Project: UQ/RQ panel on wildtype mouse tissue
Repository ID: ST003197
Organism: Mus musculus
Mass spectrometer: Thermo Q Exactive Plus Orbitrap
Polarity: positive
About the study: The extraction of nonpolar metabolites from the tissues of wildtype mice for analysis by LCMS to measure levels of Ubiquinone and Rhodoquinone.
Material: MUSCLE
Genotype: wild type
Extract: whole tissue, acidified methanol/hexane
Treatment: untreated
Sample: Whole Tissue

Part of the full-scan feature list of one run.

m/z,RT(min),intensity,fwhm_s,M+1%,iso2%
790.557,0.86,1.1e5,17,-,-
791.563,0.87,5.3e4,17,-,-
685.391,0.87,4.9e4,11,-,-
641.367,0.88,5.8e4,9,39,-
789.468,0.88,1.2e5,1,-,-
768.540,0.89,1.0e6,2,50,13
773.495,0.89,4.6e5,1,48,12
751.513,0.89,3.0e5,2,60,18
796.567,0.89,9.9e4,1,50,16
627.536,0.89,8.3e4,124,-,-
788.633,0.89,5.7e4,162,-,-
708.492,0.91,5.8e4,3,43,15
620.438,0.97,7.5e4,2,-,-
641.367,1.08,2.3e5,1,42,-
685.392,1.08,2.1e5,1,36,16
729.419,1.08,1.6e5,1,-,-
773.443,1.08,1.1e5,1,-,-
680.481,1.08,1.0e5,1,41,-
708.503,1.08,7.0e4,1,-,-
603.534,1.08,6.6e4,4,35,-
669.421,1.08,5.9e4,1,41,-
701.409,1.08,5.5e4,1,45,-
713.446,1.08,5.1e4,1,-,-
663.454,1.08,3.4e5,1,60,17
857.760,1.08,8.4e4,1,-,-
817.469,1.08,7.2e4,1,39,-
730.424,1.08,7.0e4,1,-,-
620.439,1.08,6.9e4,1,-,-
881.758,1.08,6.9e4,1,-,-
625.395,1.08,6.6e4,1,40,-
855.743,1.08,6.5e4,1,60,-
663.455,1.38,2.8e5,3,-,-
664.459,1.40,1.5e5,3,30,6
641.367,1.40,1.3e5,1,32,15
685.392,1.40,1.1e5,1,33,21
729.420,1.40,9.4e4,1,40,19
773.442,1.40,6.2e4,1,40,16
857.757,1.40,5.0e4,1,-,-
603.534,1.40,5.0e4,6,44,-
680.482,1.40,5.0e4,3,-,-
792.556,1.41,2.7e5,71,46,-
616.177,1.63,5.2e4,10,45,-
641.367,1.69,2.3e5,1,37,14
685.392,1.69,1.9e5,1,41,15
729.420,1.69,1.5e5,1,44,-
773.444,1.69,1.1e5,1,39,-
625.394,1.69,6.8e4,1,36,-
817.468,1.69,6.5e4,1,-,-
669.420,1.69,5.9e4,1,31,-
663.455,1.72,1.6e5,3,-,-
663.455,1.92,2.5e5,2,54,14
663.455,2.13,2.7e5,2,54,17
641.367,2.13,1.2e5,1,28,12
685.392,2.13,9.8e4,1,39,17
729.420,2.13,7.5e4,1,46,14
663.454,2.27,5.7e4,2,-,-
663.455,2.48,4.6e5,1,52,13
641.367,2.48,7.3e4,3,31,-
680.482,2.48,6.7e4,1,53,-
685.392,2.48,5.3e4,4,-,-
729.420,2.48,5.1e4,1,36,11
708.505,2.48,5.1e4,4,-,-
641.367,2.67,4.2e5,1,39,16
685.393,2.67,3.4e5,1,43,-
729.420,2.67,2.8e5,1,40,17
773.445,2.67,2.0e5,1,-,-
625.394,2.67,1.3e5,1,38,-
669.420,2.67,1.1e5,1,35,-
713.447,2.67,8.3e4,1,41,-
701.410,2.67,8.2e4,1,49,-
603.533,2.67,7.1e4,1,-,-
861.498,2.67,7.1e4,1,-,-
620.438,2.67,6.5e4,1,-,-
757.468,2.67,6.3e4,1,-,-
601.522,2.67,6.0e4,1,39,-
708.495,2.67,5.9e4,2,-,-
663.455,2.80,2.3e5,5,55,15
641.367,2.82,1.5e5,1,33,15
685.392,2.82,1.1e5,1,40,15
857.758,2.82,9.9e4,1,-,-
729.419,2.82,8.3e4,1,45,19
855.743,2.82,7.8e4,1,-,-
773.442,2.82,6.1e4,1,41,-
625.393,2.82,5.1e4,1,33,-
663.455,3.04,1.3e5,4,59,18
663.455,3.22,1.1e5,4,-,-
641.367,3.25,6.6e4,10,30,-
685.391,3.25,5.6e4,9,-,-
663.455,3.42,1.4e5,4,56,-
641.367,3.59,1.1e5,2,34,-
663.454,3.67,1.2e5,9,-,-
663.455,3.85,1.4e5,5,-,-
790.556,3.89,1.6e5,31,47,-
840.566,3.90,6.4e4,18,-,-
762.611,3.93,5.2e4,12,-,-
836.534,3.98,5.7e4,24,56,-
815.702,3.99,9.5e4,20,51,18
766.554,4.01,7.7e4,20,-,-
776.562,4.01,6.8e4,15,54,-
760.586,4.02,2.2e5,20,48,27
